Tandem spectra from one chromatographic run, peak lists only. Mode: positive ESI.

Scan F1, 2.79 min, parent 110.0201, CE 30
**DOMINANT [above 70% of base peak]** 77.9988 87.0041
**MINOR [10-30%]** 42.0339
**TRACE [below 10%]** 68.9935 78.9990 82.9966 88.0043 90.0083 110.0200

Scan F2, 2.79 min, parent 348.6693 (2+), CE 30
**DOMINANT [above 70% of base peak]** 90.0550 127.0866 173.1284
**MAJOR [30-70%]** 84.0444 147.0766 155.0815 325.1511
**MINOR [10-30%]** 86.0600 86.0964 101.0709 115.0863 129.1026 148.0602 171.0766 201.1233 226.1183 268.1289 285.1558 355.1596 439.2308
**TRACE [below 10%]** 84.0808 102.0547 120.0810 129.0658 130.0501 143.0818 174.1320 228.0973 258.1078 283.1404 323.1348 372.1861 373.1736 396.1862 422.2048 436.1824

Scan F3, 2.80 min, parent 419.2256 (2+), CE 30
**DOMINANT [above 70% of base peak]** 127.0866 155.0815 682.3629
**MAJOR [30-70%]** 554.3035 611.3266 683.3573
**MINOR [10-30%]** 141.1023 226.1182 255.1451 283.1404 329.1932 555.2973 612.3232
**TRACE [below 10%]** 101.0711 115.0867 128.0900 156.0848 169.0600 169.0967 175.1191 198.1242 208.1079 212.1029 272.1709 277.6563 278.1524 312.1674 390.2125 390.7126 440.2271 457.2553 458.2366 537.2753 594.3038 613.3187 684.3513

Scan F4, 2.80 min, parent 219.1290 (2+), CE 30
**DOMINANT [above 70% of base peak]** 86.0964 156.0768
**MAJOR [30-70%]** 157.1335 235.1189
**MINOR [10-30%]** 70.0652 110.0713 253.1296
**TRACE [below 10%]** 72.0808 87.0998 116.0708 120.0809 132.1016 157.0801 158.1373 166.0615 173.1282 183.1496 185.1283 207.1236 236.1218 251.1506 254.1336

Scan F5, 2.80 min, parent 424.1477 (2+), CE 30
**DOMINANT [above 70% of base peak]** 120.0808 130.0499
**MAJOR [30-70%]** 102.0550 147.0764 241.0818
**MINOR [10-30%]** 101.0709 165.1022 259.1094 276.1339 310.1025 328.1215 345.1559 474.2001
**TRACE [below 10%]** 129.0661 129.1019 181.0610 186.0917 198.0872 199.0715 270.1184 279.1209 282.1064 293.1201 309.1202 327.1314 346.1601 352.1129 411.1656 421.1348 428.1904 429.1788 438.1632 439.1527 446.2037 457.1721 603.2442

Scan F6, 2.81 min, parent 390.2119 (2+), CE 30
**DOMINANT [above 70% of base peak]** 127.0866 155.0815 554.3044 625.3417
**MAJOR [30-70%]** 497.2830
**MINOR [10-30%]** 141.1021 208.1080 226.1185 255.1453 312.1671 329.1939 400.2297 555.3072 626.3444
**TRACE [below 10%]** 84.0808 86.0965 115.0865 128.0902 129.1022 156.0855 169.0966 175.1193 198.1236 212.1034 212.1392 238.1184 249.1455 269.1611 272.1715 283.1408 361.7006 381.7010 480.2552 498.2847 537.2776 608.3120

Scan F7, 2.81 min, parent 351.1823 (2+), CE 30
**DOMINANT [above 70% of base peak]** 86.0601 143.1179 266.1297 267.1340
**MAJOR [30-70%]** 86.0964 418.2044 531.2521
**MINOR [10-30%]** 171.1128 189.1231 266.6306 315.1548 361.1830 419.2072 514.2261 532.2548
**TRACE [below 10%]** 84.0445 84.0809 120.0809 129.1026 130.0500 143.0820 144.1219 147.0768 171.0769 177.1028 187.0716 189.0875 215.1153 221.1281 232.1402 236.6056 237.6192 249.1233 297.1442 300.1195 485.2835

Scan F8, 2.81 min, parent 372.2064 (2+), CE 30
**DOMINANT [above 70% of base peak]** 374.2035
**MAJOR [30-70%]** 86.0964 101.0709 129.0659
**MINOR [10-30%]** 204.1341 261.1556 375.2065
**TRACE [below 10%]** 84.0809 86.0601 102.0744 115.0867 127.0863 129.1022 130.0864 143.0815 143.1178 147.1126 155.0813 171.0766 186.1237 200.1029 228.0980 242.1502 246.1086 257.1242 356.1936 487.2892 544.3101 545.3105 615.3457 616.3516

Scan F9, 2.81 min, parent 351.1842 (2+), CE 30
**DOMINANT [above 70% of base peak]** 86.0600 143.1179 266.1296 267.1338 531.2520
**MAJOR [30-70%]** 86.0964 418.2044
**MINOR [10-30%]** 147.0763 171.1126 266.6308 315.1547 361.1838 419.2072 514.2255 532.2560
**TRACE [below 10%]** 84.0446 84.0807 87.0636 101.0709 120.0809 129.1022 130.0500 143.0810 144.1212 171.0755 177.1022 189.1231 215.1145 221.1267 232.1402 236.6060 237.6195 297.1465 300.1191 439.1935 474.2309

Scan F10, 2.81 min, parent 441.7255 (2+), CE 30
**DOMINANT [above 70% of base peak]** 570.2994 641.3366
**MAJOR [30-70%]** 141.1024 244.1291 513.2774
**MINOR [10-30%]** 127.0864 129.1024 155.0814 169.0968 226.1192 242.1131 343.1734 357.1440 369.6978 405.1650 413.2637 571.3024 642.3399
**TRACE [below 10%]** 110.0713 115.0859 117.0659 145.0600 147.0756 189.0858 224.1002 255.1449 280.1160 286.1379 312.1639 313.1483 370.1975 406.1641 514.2743 553.2751 611.2819 738.3914

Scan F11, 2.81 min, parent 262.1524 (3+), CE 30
**DOMINANT [above 70% of base peak]** 84.0444 86.0964
**MAJOR [30-70%]** 243.1506 328.2037 329.1936
**MINOR [10-30%]** 112.0869 143.1179 175.1190 185.1033 243.6516 299.6928 328.7052 468.2683
**TRACE [below 10%]** 96.0444 102.0550 113.0712 115.0866 116.0707 127.0864 136.5890 141.0660 169.0611 213.6261 214.1290 234.6377 253.1663 255.1462 272.1718 300.1939 310.6864 311.1826 312.1671 319.6906 327.2149 330.1945 426.2463

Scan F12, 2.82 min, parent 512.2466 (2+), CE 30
**DOMINANT [above 70% of base peak]** 780.3636
**MAJOR [30-70%]** 244.1293 752.3699 781.3664
**MINOR [10-30%]** 169.0965 305.6508 315.1774 343.1725 414.1982 495.2319 610.2956 753.3677
**TRACE [below 10%]** 116.0707 127.0864 129.1026 141.1022 155.0813 171.0766 187.1081 189.0869 214.1305 226.1191 268.1301 301.1504 306.1518 339.1642 362.1749 381.6792 382.1821 390.6853 465.7247 485.2471 496.2260 514.2425 681.3245 763.3385

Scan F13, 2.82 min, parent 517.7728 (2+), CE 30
**DOMINANT [above 70% of base peak]** 517.7727
**MAJOR [30-70%]** 244.1658 791.3796
**MINOR [10-30%]** 127.0866 129.1021 155.0815 226.1549 301.1870 396.1947 566.2681 639.3462 706.3630 734.3597 763.3829 792.3857
**TRACE [below 10%]** 115.0867 130.0861 147.1128 171.0765 198.1239 226.1215 268.1396 302.1899 308.1354 332.1631 368.1988 469.2773 509.2604 567.2697 568.3049 640.3502 707.3686 764.3918 767.4042 809.4117 906.4469

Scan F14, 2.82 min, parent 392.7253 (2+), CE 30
**DOMINANT [above 70% of base peak]** 392.7250
**MAJOR [30-70%]** 86.0964 328.2036 329.1937
**MINOR [10-30%]** 84.0443 102.0550 112.0869 175.1191 328.7054 383.7196 384.2166 468.2682 495.2669 638.3743
**TRACE [below 10%]** 84.0808 87.0997 113.0709 115.0866 127.0868 129.1024 141.0664 143.1180 169.0603 187.0710 254.1491 272.1710 312.1660 319.6894 330.1956 354.1946 438.2454 469.2711 581.3535 610.3336 628.3438 639.3763

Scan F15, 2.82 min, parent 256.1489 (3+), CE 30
**DOMINANT [above 70% of base peak]** 84.0444 86.0964
**MAJOR [30-70%]** 243.1507 329.1931
**MINOR [10-30%]** 112.0869 143.1180 175.1187 185.1034 299.6925 328.2040 328.7052 468.2675
**TRACE [below 10%]** 84.0808 85.0480 96.0446 113.0712 115.0863 116.0708 120.0810 127.0865 129.1024 136.5899 141.0657 155.0814 156.0773 169.0604 213.6270 214.1290 234.6374 243.6521 253.1664 272.1718 300.1952 312.1676 327.2125 330.1960

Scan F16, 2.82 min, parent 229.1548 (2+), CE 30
**DOMINANT [above 70% of base peak]** 70.0651
**MAJOR [30-70%]** 229.1545
**TRACE [below 10%]** 86.0964 183.1491

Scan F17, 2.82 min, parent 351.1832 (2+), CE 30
**DOMINANT [above 70% of base peak]** 86.0600 143.1178 266.1296
**MAJOR [30-70%]** 86.0964 147.0764 267.1338 418.2042 531.2518
**MINOR [10-30%]** 130.0499 177.1023 266.6311 361.1830 514.2249 532.2548
**TRACE [below 10%]** 84.0446 84.0812 101.0712 120.0810 129.1022 143.0812 144.1212 171.0763 171.1128 173.0921 189.1233 215.1137 232.1405 236.6049 237.6179 297.1451 300.1201 315.1522 383.1693 419.2068 456.2201 474.2306

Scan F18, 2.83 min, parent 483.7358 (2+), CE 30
**DOMINANT [above 70% of base peak]** 187.1077 513.2415
**MAJOR [30-70%]** 752.3685 780.3642
**MINOR [10-30%]** 305.6512 315.1770 343.1720 357.1765 381.6794 454.2295 485.2470 495.2309 514.2449 610.2947 753.3680 781.3680
**TRACE [below 10%]** 116.0708 127.0865 129.1023 155.0815 171.0763 188.1113 214.1301 244.1290 268.1291 344.1750 382.1820 438.1994 455.2331 496.2295 593.2665 611.3035 624.2948 723.3403 724.3643 735.3423

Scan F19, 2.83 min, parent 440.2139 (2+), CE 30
**DOMINANT [above 70% of base peak]** 143.1179 217.1183
**MAJOR [30-70%]** 110.0713 171.1125 267.1088 355.1611 424.1459 465.2093 493.2043
**MINOR [10-30%]** 127.0866 155.0816 199.1077 221.1030 227.1020 304.6375 327.1656 346.1553 354.1777 355.6628 356.1451 378.1404 396.1504 594.2476 612.2601 667.3519 709.3167 724.3749 725.3664
**TRACE [below 10%]** 129.1021 190.0968 235.1182 249.0982 336.1680 475.1916 483.2185 494.2037

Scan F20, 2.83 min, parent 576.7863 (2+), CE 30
**DOMINANT [above 70% of base peak]** 414.2347 783.3993
**MAJOR [30-70%]** 226.1186 726.3787
**MINOR [10-30%]** 127.0870 155.0813 198.1238 242.1136 244.1654 259.1398 283.1400 415.2376 496.2466 504.7587 505.2572 542.2922 727.3794 784.4010 894.4327 895.4267 911.4575
**TRACE [below 10%]** 129.1019 171.0766 224.1028 226.1536 301.1869 363.6938 370.1734 392.1558 396.2251 409.1826 410.1666 447.2239 496.7472 629.3225 912.4548

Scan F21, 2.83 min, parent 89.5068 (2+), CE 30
**DOMINANT [above 70% of base peak]** 77.9987 87.0040
**MAJOR [30-70%]** 113.9636
**MINOR [10-30%]** 42.0338 44.0495 82.9965
**TRACE [below 10%]** 68.9936 77.5003 78.5001 87.5046 89.5068 98.5119 131.9739

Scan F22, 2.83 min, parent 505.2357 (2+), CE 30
**DOMINANT [above 70% of base peak]** 126.0550 138.0550
**MAJOR [30-70%]** 127.0867 155.0813 168.0659 187.1077 204.0866 247.1075 421.2075 451.2174 489.2668
**MINOR [10-30%]** 129.1022 144.0653 171.0767 186.0760 235.1074 244.1288 263.1060 265.1180 283.1309 301.1399 322.1402 352.1514 371.2046 398.2021 433.2079 452.2145 603.3088 641.3400 674.3387 856.4230
**TRACE [below 10%]** 147.0768 226.1189 260.1245 307.1299 469.2331

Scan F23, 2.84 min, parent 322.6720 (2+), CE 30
**DOMINANT [above 70% of base peak]** 143.1178
**MAJOR [30-70%]** 86.0600 86.0964 237.6189 361.1830 474.2306
**MINOR [10-30%]** 171.1128 175.1189 238.1201 457.2048 475.2336
**TRACE [below 10%]** 70.0650 72.0808 84.0810 87.0997 112.0870 116.0706 125.0707 129.1019 143.0817 144.1214 158.0922 171.0759 187.0715 226.1189 228.6132 238.6218 300.1175 304.1617 317.1433 326.1450 344.1545 362.1847 414.1971 458.2061 476.2312

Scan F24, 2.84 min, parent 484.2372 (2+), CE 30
**DOMINANT [above 70% of base peak]** 187.1075 513.2412
**MAJOR [30-70%]** 752.3672 780.3634
**MINOR [10-30%]** 315.1769 343.1726 357.1772 381.6800 454.2296 495.2311 514.2457 610.2936 753.3682 781.3651
**TRACE [below 10%]** 116.0706 127.0862 155.0813 171.0761 188.1109 214.1294 244.1286 268.1293 305.6505 344.1755 358.1805 382.1805 455.2308 456.2251 474.7292 486.2502 496.2297 515.2485 593.2661 611.2972 754.3704 782.3720

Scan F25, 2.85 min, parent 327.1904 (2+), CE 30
**DOMINANT [above 70% of base peak]** 70.0651 72.0808 400.2303
**MAJOR [30-70%]** 249.1451 329.1932 554.3043
**MINOR [10-30%]** 86.0964 127.0866 129.1023 141.1021 155.0815 249.6466 401.2324 497.2833 555.3083
**TRACE [below 10%]** 73.0840 110.0713 157.0969 169.0968 173.0559 175.1188 195.0867 212.1398 217.6103 226.1181 226.6159 227.1162 255.1451 263.1497 272.1723 277.6556 312.1667 330.1951 383.2034 498.2874 537.2791

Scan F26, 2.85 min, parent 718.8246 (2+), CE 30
**DOMINANT [above 70% of base peak]** 244.1291 511.2515
**MAJOR [30-70%]** 414.1984 448.1985 533.2324 628.2687 654.7937 681.3193 756.3270 798.3365 926.3966 1065.4585 1193.5193
**MINOR [10-30%]** 169.0970 171.0765 189.0872 268.1296 339.1665 399.6714 448.7003 504.7239 512.2481 533.7328 655.2965 728.3318 757.3308 895.3893 898.4017 927.3996 1023.4579 1066.4653 1138.5229 1165.5201 1194.5237 1195.5306 1308.5848

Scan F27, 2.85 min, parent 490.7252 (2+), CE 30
**DOMINANT [above 70% of base peak]** 126.0550 138.0549 418.2296
**MAJOR [30-70%]** 168.0656 204.0865
**MINOR [10-30%]** 129.1025 144.0654 150.0550 186.0758 210.0758 261.1566 327.1663 355.1611 401.2029 419.2333 532.2737
**TRACE [below 10%]** 108.0444 109.0284 127.0869 139.0583 147.1133 155.0820 171.0764 213.1239 216.1344 244.1290 258.1446 275.1708 282.1447 309.1548 310.1396 372.1862 389.2142 498.2225 515.2496 533.2720

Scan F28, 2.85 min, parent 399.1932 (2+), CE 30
**DOMINANT [above 70% of base peak]** 130.0499 147.0764 155.0814
**MAJOR [30-70%]** 84.0444 127.0866 170.0447 187.0715 204.0978 268.1292
**MINOR [10-30%]** 84.0807 86.0600 86.0964 101.0710 102.0549 110.0715 129.0661 129.1024 131.0814 159.0766 169.0971 171.0763 187.1065 226.1194 226.1533 238.1178 254.1491 311.1708 339.1669 372.1868 408.2342 426.1985 436.2179 493.2414 542.2531 611.3271
**TRACE [below 10%]** 244.1301

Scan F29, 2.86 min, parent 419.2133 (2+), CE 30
**DOMINANT [above 70% of base peak]** 127.0866 155.0815
**MAJOR [30-70%]** 329.1933 555.2906 612.3116 683.3490
**MINOR [10-30%]** 115.0864 141.1022 208.1079 226.1186 255.1454 458.2371 554.3055 611.3276 613.3128 682.3623 684.3514
**TRACE [below 10%]** 129.1025 169.0969 175.1185 198.1236 212.1036 269.1424 272.1705 277.6569 278.1515 283.1390 312.1667 330.1960 390.7054 419.2117 440.2239 457.2540 537.2793 538.2638 556.2933

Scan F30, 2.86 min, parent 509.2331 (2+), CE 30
**DOMINANT [above 70% of base peak]** 732.3274
**MAJOR [30-70%]** 258.1446 586.2590 588.2729
**MINOR [10-30%]** 173.0556 183.1125 201.1232 240.1344 442.2045 489.2415 675.3056 714.3130 733.3303
**TRACE [below 10%]** 127.0504 129.1024 143.1183 145.0608 147.0768 155.1179 286.1409 294.6398 310.1497 315.1665 327.1771 345.1880 402.1991 471.2294 475.2260 514.2720 529.2361 571.2468 587.2624 589.2783 661.2895 715.3135 845.4111

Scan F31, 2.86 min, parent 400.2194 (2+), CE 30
**DOMINANT [above 70% of base peak]** 155.0815
**MAJOR [30-70%]** 127.0866
**MINOR [10-30%]** 226.1547 254.1497
**TRACE [below 10%]** 84.0444 84.0808 86.0599 86.0964 101.0711 102.0551 129.0656 129.1023 130.0499 147.0766 157.0973 169.1333 171.0763 186.1241 187.0713 187.1073 197.1284 204.0977 212.1029 226.1191 236.1393 244.1295 246.1461 283.1770 311.1717 343.1978 383.1966 431.2243

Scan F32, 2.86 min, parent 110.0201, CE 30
**DOMINANT [above 70% of base peak]** 77.9987 87.0040
**MINOR [10-30%]** 42.0338
**TRACE [below 10%]** 68.9934 78.9989 82.9965 88.0042 90.0084 96.0093 110.0200

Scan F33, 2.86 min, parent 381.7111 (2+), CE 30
**DOMINANT [above 70% of base peak]** 136.0757
**MAJOR [30-70%]** 129.1022
**MINOR [10-30%]** 147.0441 181.0970 215.1390 239.1504 240.1326
**TRACE [below 10%]** 84.0445 84.0808 86.0601 86.0965 101.0709 102.0549 110.0714 119.0494 120.0810 137.0792 143.1180 147.1133 156.0767 157.0794 171.0762 173.0917 239.1140 244.1654 257.1243 291.1742 292.1294 297.1436 343.2340 351.1676 367.2114 582.3248

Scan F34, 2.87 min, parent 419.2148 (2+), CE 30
**DOMINANT [above 70% of base peak]** 127.0866 155.0815 329.1933
**MAJOR [30-70%]** 226.1183 555.2916 612.3114 683.3489
**MINOR [10-30%]** 115.0866 141.1023 169.0605 175.1191 198.0876 255.1456 269.1415 272.1718 277.6562 278.1495 283.1402 312.1678 330.1969 440.2260 457.2507 458.2396 554.3043 611.3297 613.3131 682.3615 684.3505
**TRACE [below 10%]** 129.1026 169.0974 198.1239 208.1078 212.1029 238.0823 255.1100 441.2278

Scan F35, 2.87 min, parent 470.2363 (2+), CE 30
**DOMINANT [above 70% of base peak]** 147.0764 625.3051
**MAJOR [30-70%]** 127.0867 155.0815 173.0923 197.1036 361.6831 765.4006
**MINOR [10-30%]** 101.0709 115.0868 129.0659 141.1025 169.0967 171.0767 214.1305 226.1189 244.1295 260.1241 313.1562 315.1672 362.1841 397.2012 568.2870 597.3116 626.3077 651.3167 668.3100 766.4026 793.3954 850.4088
**TRACE [below 10%]** 172.1083 352.6768 372.1866 598.3110 687.3389 726.3423

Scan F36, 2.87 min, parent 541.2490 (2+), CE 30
**DOMINANT [above 70% of base peak]** 127.0866 471.2193
**MAJOR [30-70%]** 115.0867 155.0815 171.0765 226.1187 284.1236 285.1564 301.1505 396.1880 593.2686 611.2783 781.3473
**MINOR [10-30%]** 186.0884 187.0709 204.0981 242.1136 268.1295 283.1404 325.1508 339.1656 358.1731 368.1974 397.1895 454.1932 472.2201 483.2202 583.2823 612.2795 753.3572 763.3353 782.3467
**TRACE [below 10%]** 143.0818 188.1039 351.1676 594.2709

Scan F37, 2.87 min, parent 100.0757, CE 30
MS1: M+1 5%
**DOMINANT [above 70% of base peak]** 100.0756
**TRACE [below 10%]** 100.0397

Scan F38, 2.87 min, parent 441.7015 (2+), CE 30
**DOMINANT [above 70% of base peak]** 189.0869
**MAJOR [30-70%]** 101.0710 127.0864 155.0815 286.1397
**MINOR [10-30%]** 102.0548 129.1023 141.0660 159.0762 187.0712 226.1184 266.1134 268.1391 309.1572 337.1510 343.1686 357.1433 394.1727 405.1665 451.1952 579.2525 611.2882
**TRACE [below 10%]** 115.0860 116.0697 141.1019 143.1176 169.0966 171.0752 175.1066 187.1068 244.1278 283.1383 366.1742 413.2593 580.2419 597.2581

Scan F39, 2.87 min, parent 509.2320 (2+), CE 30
**DOMINANT [above 70% of base peak]** 732.3276
**MAJOR [30-70%]** 143.1178 258.1447 586.2565 588.2732
**MINOR [10-30%]** 129.1023 147.0764 173.0560 183.1127 201.1233 240.1343 299.1703 424.1942 442.2051 471.2254 489.2407 589.2745 675.3080 714.3196 733.3268 847.3770
**TRACE [below 10%]** 127.0506 159.0761 171.0763 171.1129 310.1468 342.1526 345.1865 414.2003 424.6937 571.2457 587.2643 600.2635 701.3105 734.3324 845.4081

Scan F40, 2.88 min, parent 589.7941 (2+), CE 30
**DOMINANT [above 70% of base peak]** 809.4149
**MAJOR [30-70%]** 226.1185 511.2871 752.3939
**MINOR [10-30%]** 127.0868 242.1136 259.1403 283.1407 414.2356 509.2528 517.7659 518.2618 568.3083 753.3951 810.4156 920.4498
**TRACE [below 10%]** 129.1023 155.0813 172.1084 198.1237 224.1021 244.1654 301.1877 325.1512 376.7011 392.1564 410.1675 460.2349 509.7561 512.2911 569.3126 655.3405 791.3978 921.4459 937.4731 938.4670

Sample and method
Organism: Lacticaseibacillus casei
Mass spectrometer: Thermo Orbitrap Exploris 120
Genotype: wild type
Medium: MRS
Treatment: hydrogen peroxide oxidative stress
Material: bacterial cells
Method: positive ion mode, reversed phase
Time: 2 hours
Dose: 1.5 mM
Study: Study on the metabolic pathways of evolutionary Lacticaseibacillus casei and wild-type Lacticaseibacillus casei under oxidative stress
